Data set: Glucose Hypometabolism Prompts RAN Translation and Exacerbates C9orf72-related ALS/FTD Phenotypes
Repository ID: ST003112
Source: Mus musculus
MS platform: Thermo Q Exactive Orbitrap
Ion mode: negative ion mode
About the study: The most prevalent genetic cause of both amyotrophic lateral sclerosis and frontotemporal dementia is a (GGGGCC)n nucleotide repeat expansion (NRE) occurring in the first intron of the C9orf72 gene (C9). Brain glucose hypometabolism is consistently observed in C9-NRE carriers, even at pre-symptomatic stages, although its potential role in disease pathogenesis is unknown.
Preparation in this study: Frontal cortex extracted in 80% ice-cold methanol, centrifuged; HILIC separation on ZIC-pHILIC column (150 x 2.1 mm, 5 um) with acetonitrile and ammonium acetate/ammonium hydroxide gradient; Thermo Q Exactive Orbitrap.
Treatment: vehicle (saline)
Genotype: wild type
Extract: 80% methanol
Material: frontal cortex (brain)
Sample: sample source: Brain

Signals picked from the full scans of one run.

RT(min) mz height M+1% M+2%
7.13 399.138 1.5e5 15 -
7.13 170.997 1.3e5 - -
7.13 201.088 8.7e4 - -
7.13 188.056 5.0e4 - -
7.13 139.007 3.2e4 - -
7.13 284.992 2.4e4 - -
7.15 303.002 8.1e4 - -
7.15 221.030 7.5e4 - -
7.15 71.025 5.4e4 - -
7.15 441.090 4.5e4 - -
7.15 130.082 4.1e4 - -
7.17 131.057 2.4e5 - -
7.17 728.152 7.5e4 35 -
7.17 413.057 7.0e4 - -
7.17 137.986 5.8e4 - -
7.17 167.002 4.4e4 - -
7.17 117.929 2.6e4 - -
7.17 322.114 2.5e4 - -
7.17 196.903 2.5e4 - -
7.19 161.009 8.8e4 - -
7.19 195.906 7.8e4 - -
7.19 128.030 3.4e4 - -
7.19 303.036 2.9e4 - -
7.19 203.104 2.8e4 - -
7.19 141.011 2.7e4 - -
7.21 147.066 6.5e4 - -
7.21 292.126 5.5e4 - -
7.21 321.046 4.5e4 - -
7.21 363.572 3.1e4 - -
7.21 203.023 2.9e4 - -
7.21 513.082 2.6e4 - -
7.23 352.088 1.7e5 11 -
7.23 125.900 5.8e4 - -
7.23 242.065 4.8e4 - -
7.23 336.057 4.0e4 - -
7.23 351.104 3.6e4 - -
7.26 166.018 1.7e5 - -
7.26 228.009 9.4e4 - -
7.26 181.009 3.4e4 - -
7.26 120.996 2.7e4 - -
7.26 429.151 2.5e4 - -
7.28 149.045 2.3e5 7 -
7.28 145.050 1.8e5 - -
7.28 234.033 1.7e5 18 -
7.28 381.031 1.2e5 - -
7.28 304.067 6.2e4 - -
7.28 110.958 4.4e4 - -
7.30 272.883 7.8e4 - -
7.30 141.011 3.2e4 - -
7.30 196.061 2.9e4 - -
7.32 181.072 1.2e5 - -
7.32 209.066 1.1e5 - -
7.32 221.089 1.1e5 - -
7.32 127.004 6.3e4 - -
7.32 112.012 4.7e4 - -
7.32 349.059 3.8e4 - -
7.32 408.115 2.4e4 - -
7.34 148.007 1.2e5 - -
7.34 169.062 7.2e4 - -
7.34 121.050 5.5e4 - -
7.34 255.012 5.2e4 - -
7.34 292.031 4.2e4 - -
7.34 118.014 3.8e4 - -
7.34 170.833 2.8e4 - -
7.34 216.087 2.8e4 - -
7.34 127.897 2.7e4 - -
7.34 192.911 2.7e4 - -
7.34 322.024 2.4e4 - -
7.34 88.988 2.3e4 - -
7.36 228.000 2.4e5 - -
7.36 174.012 1.9e5 19 -
7.36 340.034 1.4e5 12 -
7.36 335.143 1.2e5 - -
7.36 229.996 8.2e4 23 -
7.36 175.025 7.9e4 - -
7.36 156.005 4.5e4 - -
7.36 275.122 3.3e4 - -
7.36 157.006 3.0e4 - -
7.38 364.052 2.8e5 - -
7.38 290.945 6.2e4 - -
7.38 381.078 4.2e4 - -
7.38 337.015 3.9e4 - -
7.38 246.981 3.2e4 - -
7.38 272.038 3.1e4 - -
7.38 263.012 2.7e4 - -
7.38 270.946 2.4e4 - -
7.41 122.025 1.4e5 - -
7.41 382.062 9.4e4 - -
7.41 190.072 8.4e4 - -
7.41 250.057 7.6e4 - -
7.41 251.041 6.1e4 - -
7.41 229.000 4.2e4 - -
7.41 167.035 3.1e4 - -
7.41 139.999 2.8e4 - -
7.41 119.030 2.7e4 - -
7.41 382.098 2.7e4 - -
7.43 383.046 3.4e5 14 -
7.43 145.014 2.3e5 - -
7.43 174.992 8.2e4 - -
7.43 83.014 7.3e4 - -
